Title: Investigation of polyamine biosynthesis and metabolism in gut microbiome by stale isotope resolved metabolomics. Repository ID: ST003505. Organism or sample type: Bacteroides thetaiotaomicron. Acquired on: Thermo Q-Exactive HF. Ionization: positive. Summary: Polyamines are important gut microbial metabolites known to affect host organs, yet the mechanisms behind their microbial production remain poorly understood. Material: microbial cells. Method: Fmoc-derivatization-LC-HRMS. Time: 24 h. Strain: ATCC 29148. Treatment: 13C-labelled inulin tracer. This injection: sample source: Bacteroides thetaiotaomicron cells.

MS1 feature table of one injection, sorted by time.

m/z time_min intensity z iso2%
130.1592 1.10 2.0e6 - -
358.0985 1.10 1.8e6 - -
386.1299 1.10 1.7e6 - -
213.1234 1.10 1.7e6 - -
389.2554 1.10 1.4e6 3 -
164.1071 1.10 1.4e6 - -
168.0632 1.10 1.3e6 - -
137.1073 1.10 1.1e6 - -
564.3590 1.10 1.0e6 - -
557.1230 1.10 9.5e5 - -
465.2137 1.10 9.5e5 - -
277.1047 1.10 8.5e5 - -
222.1125 1.10 8.4e5 - -
136.0758 1.10 8.4e5 - -
498.8037 1.10 8.0e5 - -
350.2062 1.10 8.0e5 - -
409.1834 1.11 7.8e6 1 -
357.2144 1.11 7.2e6 2 -
86.0606 1.11 6.6e6 - -
320.7001 1.11 5.6e6 - -
300.1990 1.11 5.5e6 - -
421.1092 1.11 5.5e6 - -
365.1573 1.11 4.7e6 1 -
657.3667 1.11 4.7e6 1 -
340.1779 1.11 4.5e6 2 -
432.2803 1.11 4.1e6 - -
304.1768 1.11 3.8e6 1 -
320.9509 1.11 3.5e6 - -
139.0866 1.11 3.4e6 - -
285.1210 1.11 3.1e6 - -
249.0611 1.11 2.9e6 - -
273.1320 1.11 2.6e6 - -
342.2389 1.11 2.3e6 - -
384.2042 1.11 2.0e6 - -
107.0495 1.11 1.6e6 - -
427.2655 1.11 1.5e6 3 -
368.2332 1.11 1.4e6 - -
452.2253 1.11 1.4e6 - -
278.1856 1.11 1.4e6 - -
460.3118 1.11 1.3e6 - -
257.1801 1.11 1.3e6 - -
179.1543 1.11 1.2e6 - -
191.1543 1.11 1.2e6 - -
211.1328 1.11 1.1e6 - -
470.1663 1.11 1.1e6 - -
267.0773 1.11 1.0e6 - -
281.1855 1.11 1.0e6 - -
154.0475 1.11 9.9e5 - -
411.2601 1.11 9.8e5 - -
363.2376 1.11 9.7e5 - -
200.1111 1.11 9.3e5 - -
441.7878 1.11 9.3e5 - -
173.0785 1.11 8.9e5 - -
618.1000 1.11 8.8e5 - -
627.3495 1.11 8.3e5 - -
152.0568 1.11 8.1e5 - -
178.0787 1.11 8.0e5 - -
549.2494 1.11 7.9e5 - -
593.2752 1.11 7.9e5 - -
309.6835 1.11 7.8e5 - -
298.1162 1.12 6.8e6 1 -
376.2231 1.12 6.3e6 1 -
371.0937 1.12 4.3e6 - -
459.2798 1.12 4.0e6 - -
212.1030 1.12 3.6e6 - -
249.0846 1.12 3.4e6 - -
328.2230 1.12 3.2e6 1 -
236.1006 1.12 3.2e6 - -
347.1732 1.12 3.1e6 - -
373.1096 1.12 2.3e6 - -
265.1160 1.12 2.3e6 - -
313.5981 1.12 2.2e6 - -
231.1704 1.12 2.1e6 - -
314.1963 1.12 2.0e6 - -
283.1053 1.12 2.0e6 - -
160.0080 1.12 1.9e6 - -
251.1373 1.12 1.9e6 - -
299.1003 1.12 1.9e6 - -
364.1872 1.12 1.7e6 - -
307.1739 1.12 1.6e6 - -
302.1500 1.12 1.5e6 - -
248.2221 1.12 1.5e6 - -
386.0932 1.12 1.5e6 - -
391.4943 1.12 1.4e6 - -
545.0110 1.12 1.3e6 - -
410.0913 1.12 1.3e6 - -
488.2295 1.12 1.3e6 - -
184.0581 1.12 1.2e6 - -
421.2049 1.12 1.2e6 - -
362.9867 1.12 1.1e6 - -
406.2175 1.12 1.1e6 - -
439.2916 1.12 1.1e6 - -
382.1739 1.12 1.0e6 - -
265.0971 1.12 1.0e6 - -
419.1900 1.12 1.0e6 - -
151.1231 1.12 9.8e5 - -
372.2198 1.12 9.2e5 - -
301.1161 1.12 9.2e5 - -
388.1091 1.12 8.6e5 - -
93.0704 1.12 8.1e5 - -
434.1890 1.12 8.1e5 - -
219.0717 1.12 8.0e5 - -
228.2322 1.12 7.6e5 - -
360.1918 1.13 7.1e6 1 -
215.1391 1.13 5.9e6 1 -
332.8715 1.13 4.8e6 3 -
294.8610 1.13 4.2e6 - -
530.2973 1.13 3.0e6 1 -
318.6666 1.13 2.8e6 - -
292.4430 1.13 2.2e6 - -
285.1346 1.13 2.0e6 - -
460.0156 1.13 1.8e6 - -
253.1161 1.13 1.6e6 - -
251.1003 1.13 1.6e6 - -
105.0703 1.13 1.6e6 - -
240.1343 1.13 1.5e6 - -
329.1870 1.13 1.5e6 - -
420.1144 1.13 1.4e6 - -
372.2312 1.13 1.4e6 - -
214.0509 1.13 1.3e6 - -
183.1129 1.13 1.2e6 - -
212.0895 1.13 1.2e6 - -
239.1004 1.13 1.2e6 - -
328.4536 1.13 1.0e6 - -
518.2585 1.13 1.0e6 - -
303.1988 1.13 1.0e6 - -
702.3966 1.13 9.8e5 - -
429.2355 1.13 9.2e5 - -
257.0452 1.13 9.2e5 - -
397.1870 1.13 9.1e5 - -
236.1282 1.13 8.7e5 - -
165.1387 1.13 8.3e5 - -
477.3098 1.13 7.8e5 - -
173.1286 1.13 7.8e5 - -
344.0329 1.13 7.7e5 - -
262.0976 1.13 7.7e5 - -
264.1319 1.13 5.2e6 1 -
283.1751 1.13 4.2e6 - -
388.2541 1.13 4.1e6 - -
146.0601 1.13 3.8e6 - -
279.1339 1.13 3.7e6 - -
313.3970 1.13 2.6e6 - -
351.1885 1.13 2.4e6 - -
144.0808 1.13 2.3e6 - -
326.2073 1.13 1.6e6 - -
286.1762 1.13 1.5e6 - -
400.1267 1.13 1.4e6 - -
132.0809 1.13 1.3e6 - -
182.0814 1.13 1.2e6 - -
465.2311 1.13 1.1e6 - -
172.1162 1.13 1.1e6 - -
284.1859 1.13 1.1e6 - -
280.1857 1.13 1.1e6 - -
377.1783 1.13 9.7e5 - -
217.0974 1.13 9.3e5 - -
173.1074 1.13 9.1e5 - -
370.2340 1.13 8.6e5 - -
433.2839 1.13 8.4e5 - -
132.1020 1.14 4.8e6 - -
262.1339 1.14 3.3e6 - -
379.1483 1.14 3.0e6 - -
292.1921 1.14 2.9e6 - -
328.2040 1.14 2.5e6 2 -
159.0917 1.14 2.1e6 - -
290.9908 1.14 1.5e6 - -
356.7103 1.14 1.5e6 - -
547.3325 1.14 1.3e6 - -
245.1497 1.14 1.2e6 - -
579.0891 1.14 1.0e6 - -
307.1625 1.14 9.2e5 - -
371.2277 1.15 6.2e6 - -
145.0496 1.15 3.1e6 - -
91.0547 1.15 2.0e6 - -
187.1442 1.15 1.7e6 - -
125.0711 1.15 1.7e6 - -
185.1150 1.15 1.2e6 - -
426.2021 1.15 1.2e6 - -
187.1078 1.15 1.1e6 - -
543.0527 1.15 1.0e6 - -
226.1051 1.15 1.0e6 - -
196.0945 1.15 8.9e5 - -
120.0763 1.15 8.3e5 - -
358.2175 1.15 8.1e5 - -
344.2278 1.16 2.8e6 - -
197.0894 1.16 2.2e6 - -
228.1344 1.16 2.0e6 - -
321.2018 1.16 1.4e6 - -
104.0580 1.16 1.1e6 - -
166.0797 1.16 8.5e5 - -
157.0973 1.17 3.0e6 - -
99.0445 1.17 2.5e6 - -
321.1310 1.17 2.4e6 - -
392.0279 1.17 2.4e6 - -
239.1489 1.17 2.3e6 - -
130.0653 1.17 1.6e6 - -
153.1023 1.17 1.4e6 - -
427.9991 1.17 1.1e6 - -
460.2833 1.17 1.1e6 - -
231.0741 1.17 1.0e6 - -
102.0917 1.17 9.8e5 - -
170.0601 1.17 9.4e5 - -
356.9616 1.17 8.7e5 - -
240.0843 1.17 8.5e5 - -
159.0765 1.17 7.6e5 - -
415.2537 1.18 6.1e6 1 -
181.0973 1.18 2.2e6 - -
167.0815 1.18 1.4e6 - -
195.0765 1.18 1.3e6 - -
120.0861 1.18 8.6e5 - -
98.0605 1.18 8.1e5 - -
227.1390 1.19 7.1e6 1 -
327.2013 1.19 6.0e6 - -
201.1234 1.19 4.6e6 - -
143.0816 1.19 4.1e6 - -
118.0654 1.19 3.9e6 - -
127.0504 1.19 2.7e6 - -
114.0917 1.19 1.3e6 - -
225.1234 1.19 1.3e6 - -
166.0949 1.19 1.2e6 - -
259.1077 1.19 1.1e6 - -
258.1238 1.19 1.0e6 - -
219.1129 1.20 2.8e6 - -
229.1184 1.20 2.4e6 - -
198.1318 1.20 2.0e6 - -
276.1344 1.20 1.9e6 - -
520.3330 1.20 1.6e6 1 -
277.1182 1.20 1.2e6 - -
242.1499 1.20 1.2e6 - -
186.1319 1.20 1.0e6 - -
209.0921 1.20 9.2e5 - -
235.1078 1.21 1.7e6 - -
304.8664 1.21 1.3e6 - -
227.1028 1.21 1.2e6 - -
503.3061 1.22 2.3e6 - -
243.1340 1.22 1.2e6 - -
185.0922 1.23 5.5e6 - -
120.0238 1.23 4.5e6 - -
211.1078 1.23 4.1e6 - -
245.1285 1.23 3.9e6 1 -
262.1189 1.23 3.5e6 - -
229.1007 1.23 3.3e6 - -
130.0500 1.23 3.2e6 - -
236.0341 1.23 1.4e6 - -
220.0568 1.23 1.0e6 - -
111.0395 1.23 8.6e5 - -
277.1548 1.23 8.5e5 - -
214.1186 1.23 8.2e5 - -
127.0392 1.24 1.2e6 - -
195.0078 1.25 2.0e6 - -
230.0604 1.25 1.9e6 - -
252.0066 1.25 1.1e6 - -
263.1023 1.25 8.4e5 - -
296.0459 1.25 7.9e6 1 -
273.0298 1.25 7.4e6 1 -
345.0873 1.25 2.4e6 - -
245.0918 1.25 1.3e6 - -
384.0619 1.25 1.2e6 - -
409.0935 1.25 1.2e6 - -
228.0276 1.25 8.1e5 - -
244.0494 1.25 8.1e5 - -
213.0183 1.26 1.8e6 - -
276.0660 1.28 8.2e5 - -
218.9744 1.29 1.4e6 - -
274.0502 1.29 8.0e5 - -
220.9712 1.33 8.0e5 - -
171.9921 1.36 1.0e6 - -
125.9864 1.38 1.5e6 - -
197.0409 1.39 9.2e5 - -
130.0081 1.41 6.9e6 - -
204.0085 1.42 4.7e6 1 -
207.0445 1.43 1.5e6 - -
102.0135 1.45 4.7e6 - -
179.0495 1.48 8.2e5 - -
175.0279 1.48 7.9e5 - -
102.0134 1.49 5.9e6 - -
88.0237 1.50 7.9e5 - -
161.0390 1.51 9.7e5 - -
116.0345 1.52 7.9e6 - -
140.0682 1.54 8.7e5 - -
113.9640 1.58 1.2e6 - -
102.0135 1.61 7.2e6 - -
97.0081 1.61 2.0e6 - -
121.0651 1.61 1.6e6 - -
182.0683 1.62 1.3e6 - -
113.9640 1.62 1.2e6 - -
139.9822 1.63 9.1e5 - -
88.0237 1.66 8.1e5 - -
102.0135 1.68 7.1e6 - -
97.0081 1.68 1.9e6 - -
82.5377 1.69 1.5e6 - -
205.0289 1.72 1.6e6 1 -
120.0810 1.73 7.0e6 - -
116.0345 1.74 4.6e6 - -
99.0445 1.74 1.6e6 1 -
177.0339 1.75 7.7e5 - -
82.5377 1.77 1.6e6 - -
102.0135 1.78 7.9e6 - -
90.5264 1.78 4.9e6 - -
116.0346 1.83 4.1e6 - -
97.0081 1.86 2.1e6 - -
88.0237 1.87 8.3e5 - -
106.9923 1.88 1.2e6 - -
97.0081 1.90 2.2e6 - -
102.0134 1.91 8.0e6 - -
98.5125 1.92 1.4e6 - -
116.0345 1.95 4.2e6 - -
187.1442 1.99 9.7e5 1 -
84.9603 2.01 2.3e6 - -
139.0867 2.01 8.4e5 - -
98.5125 2.04 1.3e6 - -
97.0081 2.05 2.3e6 - -
228.1345 2.06 7.6e5 - -
88.0237 2.07 1.1e6 - -
116.0345 2.09 3.8e6 - -
84.9603 2.09 2.3e6 - -
102.0135 2.10 7.9e6 - -
79.0185 2.11 1.4e6 - -
151.9498 2.11 9.5e5 - -
82.5377 2.12 1.8e6 - -
98.5125 2.12 1.4e6 - -
84.9603 2.15 2.3e6 - -
100.0398 2.15 9.2e5 - -
97.0081 2.16 2.5e6 - -
113.9640 2.16 1.4e6 - -
139.9822 2.16 1.0e6 - -
78.9977 2.17 2.0e6 - -
90.5264 2.18 5.4e6 - -
99.5316 2.18 4.7e6 - -
195.1130 2.18 1.6e6 - -
98.5125 2.18 1.5e6 - -
239.1490 2.18 1.5e6 - -
261.1311 2.18 8.1e5 1 -
82.5377 2.19 1.8e6 - -
149.9529 2.19 1.5e6 - -
148.0186 2.20 4.5e6 - -
125.9865 2.20 3.7e6 - -
158.9614 2.20 1.6e6 - -
284.2069 2.21 1.3e6 1 -
316.2120 2.21 8.8e5 - -
146.0601 2.21 8.8e5 - -
171.1129 2.25 4.6e6 - -
84.9603 2.26 2.3e6 - -
102.0134 2.32 8.0e6 - -
97.0081 2.32 2.3e6 - -
106.9923 2.36 1.4e6 - -
116.0345 2.38 2.6e6 - -
84.9603 2.38 2.3e6 - -
82.5377 2.42 1.9e6 - -
98.5125 2.42 1.3e6 - -
88.0237 2.43 9.8e5 - -
97.0081 2.45 2.4e6 - -
84.9603 2.46 2.4e6 - -
113.0349 2.46 1.5e6 - -
113.9640 2.47 1.5e6 - -
130.9666 2.47 8.7e5 - -
139.9822 2.56 8.2e5 - -
88.0237 2.57 9.9e5 - -
121.0651 2.62 1.1e6 - -
97.0081 2.65 2.1e6 - -
79.0185 2.68 1.2e6 - -
84.9605 2.70 2.0e6 - -
82.5377 2.72 1.9e6 - -
276.1344 2.72 9.7e5 - -
84.9603 2.74 2.3e6 - -
97.0081 2.74 2.2e6 - -
262.1188 2.80 1.5e6 1 -
102.0134 2.80 7.9e6 - -
121.0651 2.80 1.3e6 - -
88.0237 2.80 9.3e5 - -
235.1078 2.86 8.9e5 - -
97.0081 2.87 1.9e6 - -
130.1592 2.87 1.7e6 - -
139.9822 2.90 8.6e5 - -
97.0081 2.91 2.0e6 - -
84.9603 2.95 2.3e6 - -
97.0081 2.95 2.0e6 - -
148.0186 2.96 4.1e6 - -
283.1752 2.99 3.3e6 1 -
328.2330 3.00 3.1e6 1 -
300.2017 3.00 2.0e6 1 -
305.1571 3.00 1.7e6 1 -
316.2119 3.00 1.0e6 - -
229.1184 3.01 2.3e6 1 -
88.0237 3.01 9.8e5 - -
161.0647 3.02 7.9e5 - -
82.5377 3.06 2.0e6 - -
82.5377 3.11 1.7e6 - -
88.0237 3.13 1.0e6 - -
229.1548 3.15 7.7e5 1 -
78.9977 3.16 1.6e6 - -
90.5264 3.18 6.0e6 - -
82.5377 3.18 2.0e6 - -
102.0135 3.25 7.7e6 - -
84.9603 3.25 2.2e6 - -
98.5125 3.26 1.5e6 - -
205.0973 3.27 2.9e6 1 -
84.9603 3.27 2.2e6 - -
116.0345 3.27 1.5e6 - -
102.0134 3.33 7.7e6 - -
106.9923 3.33 1.1e6 - -
